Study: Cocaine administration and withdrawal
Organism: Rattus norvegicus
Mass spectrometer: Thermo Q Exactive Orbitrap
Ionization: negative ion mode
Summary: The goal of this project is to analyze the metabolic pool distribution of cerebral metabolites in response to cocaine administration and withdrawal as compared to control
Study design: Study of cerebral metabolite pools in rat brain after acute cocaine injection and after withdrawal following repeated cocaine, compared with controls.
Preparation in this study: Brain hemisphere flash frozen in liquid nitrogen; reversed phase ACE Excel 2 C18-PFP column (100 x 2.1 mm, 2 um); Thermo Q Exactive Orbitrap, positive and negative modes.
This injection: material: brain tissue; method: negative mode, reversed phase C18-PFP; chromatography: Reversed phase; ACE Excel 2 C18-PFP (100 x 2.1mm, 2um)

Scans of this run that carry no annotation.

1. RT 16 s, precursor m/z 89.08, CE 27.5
87.99 9
88.89 100

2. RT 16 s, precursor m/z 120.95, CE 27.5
77.06 4
92.97 1
120.92 100

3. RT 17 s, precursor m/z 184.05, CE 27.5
69.03 26
89.06 80
101.04 19
124.99 17
139.05 98
140.11 23
141.05 28
146.69 21
165.07 100
166.06 18

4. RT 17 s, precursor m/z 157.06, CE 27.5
95.13 1
99.01 1
101.04 1
111.91 1
112.96 10
114.86 2
130.10 1
138.03 1
138.91 9
157.02 100

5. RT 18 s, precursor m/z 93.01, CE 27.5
92.94 100

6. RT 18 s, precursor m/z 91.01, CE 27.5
59.01 5
71.01 7
88.90 5
90.98 100

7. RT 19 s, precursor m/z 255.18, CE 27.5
193.03 9
196.93 9
211.04 51
232.89 14
235.03 7
236.28 16
236.91 100
238.01 43
244.88 11
255.11 61

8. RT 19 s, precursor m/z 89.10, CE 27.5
71.05 1
88.91 100

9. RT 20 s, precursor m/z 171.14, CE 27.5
86.66 2
96.91 3
125.25 4
126.40 7
127.15 26
141.16 1
143.00 1
152.08 6
153.05 18
171.12 100

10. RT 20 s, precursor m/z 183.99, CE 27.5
68.95 5
88.98 39
101.12 8
110.92 7
113.10 7
139.01 100
139.86 9
140.89 10
165.17 22
165.91 8

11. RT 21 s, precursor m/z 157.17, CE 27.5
87.22 1
100.97 1
108.99 1
110.93 3
113.00 5
126.02 1
127.94 1
139.02 7
140.99 2
157.08 100

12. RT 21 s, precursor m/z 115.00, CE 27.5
54.92 1
58.93 3
70.98 1
96.97 1
114.97 100

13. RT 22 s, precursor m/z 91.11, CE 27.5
58.95 9
70.91 10
88.95 4
90.91 100

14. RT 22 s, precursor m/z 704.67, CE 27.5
200.00 24
506.23 30
625.78 64
663.95 77
673.29 30
683.12 74
686.04 100
687.24 74
688.13 43
704.65 35

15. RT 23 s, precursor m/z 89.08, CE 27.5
88.00 9
89.00 100

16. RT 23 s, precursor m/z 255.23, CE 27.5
168.09 6
191.95 8
193.07 8
210.91 20
233.95 11
236.01 15
236.91 100
237.81 12
244.93 6
255.06 33

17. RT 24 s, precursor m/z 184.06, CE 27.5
64.03 14
89.00 70
101.11 17
108.95 14
125.21 18
127.23 11
138.98 100
155.09 19
164.98 47
165.97 24

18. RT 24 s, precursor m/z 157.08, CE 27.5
111.02 2
112.03 3
113.01 9
114.12 1
116.93 2
127.08 1
128.06 1
139.04 2
156.95 100

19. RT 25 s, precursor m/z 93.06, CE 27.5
91.76 3
92.94 100

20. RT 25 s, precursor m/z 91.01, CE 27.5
59.04 7
71.02 9
88.95 3
90.89 100

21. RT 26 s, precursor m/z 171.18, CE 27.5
111.27 3
125.02 13
126.21 10
127.11 35
134.95 3
151.59 7
152.39 6
153.13 22
154.10 3
171.06 100

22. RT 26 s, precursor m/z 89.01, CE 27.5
88.08 5
88.96 100

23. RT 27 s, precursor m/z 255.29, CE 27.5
210.96 13
231.86 10
236.89 100
237.82 4
245.95 13
255.21 40

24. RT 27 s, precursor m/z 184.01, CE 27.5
68.97 23
88.95 100
128.00 23
139.06 96
140.14 57
141.05 52
154.97 36
165.09 32
165.91 26
183.62 22

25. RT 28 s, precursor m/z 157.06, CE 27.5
96.93 1
110.98 2
112.75 6
114.01 1
115.36 1
116.80 1
138.28 4
138.99 5
140.16 1
156.94 100

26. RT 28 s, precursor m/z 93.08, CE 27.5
92.89 100

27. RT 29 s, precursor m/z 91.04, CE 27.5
59.00 4
70.94 8
88.92 3
90.91 100

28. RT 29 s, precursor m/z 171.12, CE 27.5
99.02 4
112.97 2
125.29 7
126.39 7
127.12 21
143.01 4
152.01 4
153.08 20
154.16 2
171.14 100

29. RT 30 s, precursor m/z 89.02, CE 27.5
70.93 1
88.93 100

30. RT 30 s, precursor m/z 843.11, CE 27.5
788.33 40
798.24 5
802.86 17
804.32 100
825.13 67

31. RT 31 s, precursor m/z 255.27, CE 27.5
112.88 4
211.10 16
233.24 5
236.86 100
237.69 8
238.74 4
245.83 8
246.85 10
255.21 50

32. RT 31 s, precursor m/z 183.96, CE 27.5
88.91 42
110.85 16
121.10 13
138.41 17
139.13 100
139.95 12
153.16 38
155.21 19
165.03 43
166.09 18

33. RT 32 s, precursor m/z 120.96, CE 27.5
77.05 2
120.96 100

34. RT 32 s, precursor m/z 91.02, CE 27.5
58.93 6
70.97 7
89.05 2
90.84 100

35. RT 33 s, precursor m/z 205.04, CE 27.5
124.90 100
161.06 6
186.97 69

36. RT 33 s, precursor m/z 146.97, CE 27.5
128.90 100
147.00 5

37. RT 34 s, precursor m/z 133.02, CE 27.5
114.96 26
133.06 100

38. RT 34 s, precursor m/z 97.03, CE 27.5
79.03 1
97.00 100

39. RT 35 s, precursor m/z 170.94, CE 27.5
78.86 100
170.97 6

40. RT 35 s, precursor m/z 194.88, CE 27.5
176.98 100

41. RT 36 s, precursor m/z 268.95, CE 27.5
170.97 100
250.89 5

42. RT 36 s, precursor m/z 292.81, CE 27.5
194.95 100

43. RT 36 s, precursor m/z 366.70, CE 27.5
269.02 100

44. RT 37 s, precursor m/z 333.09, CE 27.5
152.89 100
241.03 61

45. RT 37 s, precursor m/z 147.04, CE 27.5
127.97 100
128.96 5

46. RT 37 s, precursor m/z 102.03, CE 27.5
102.11 100

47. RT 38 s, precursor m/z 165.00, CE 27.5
74.96 7
128.93 34
146.90 100
165.01 10

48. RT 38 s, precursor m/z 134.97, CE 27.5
74.98 15
88.94 3
90.90 1
116.95 35
134.88 100

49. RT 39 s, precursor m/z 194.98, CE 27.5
99.05 5
128.97 100
158.98 15
177.10 42

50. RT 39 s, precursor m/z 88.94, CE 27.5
88.02 9
89.09 100

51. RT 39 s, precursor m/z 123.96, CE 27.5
124.09 100

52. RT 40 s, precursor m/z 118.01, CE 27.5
72.98 1
74.00 7
118.06 100

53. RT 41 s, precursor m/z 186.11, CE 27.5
91.99 30
92.97 20
118.06 27
124.04 46
146.01 19
146.98 57
147.99 49
165.91 49
166.92 100
168.08 48

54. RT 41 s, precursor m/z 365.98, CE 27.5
161.03 6
178.97 100
184.18 18
184.93 36
186.06 22
246.11 6
276.09 13
306.15 7
320.95 10
348.13 9

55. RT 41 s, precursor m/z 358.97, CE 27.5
173.12 28
179.07 79
221.02 25
239.08 33
242.19 30
273.13 49
273.91 100
275.02 34
288.80 23
314.97 37

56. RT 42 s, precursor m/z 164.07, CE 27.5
62.91 78
99.92 100
118.03 4
163.97 21

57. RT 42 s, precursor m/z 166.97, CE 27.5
123.89 31
166.95 100

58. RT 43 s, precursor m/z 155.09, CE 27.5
93.01 2
108.98 56
110.11 3
110.94 3
136.01 24
136.94 39
154.98 100

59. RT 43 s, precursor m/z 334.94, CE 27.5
166.97 100

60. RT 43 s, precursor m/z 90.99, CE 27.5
59.02 2
71.01 3
89.05 3
91.11 100
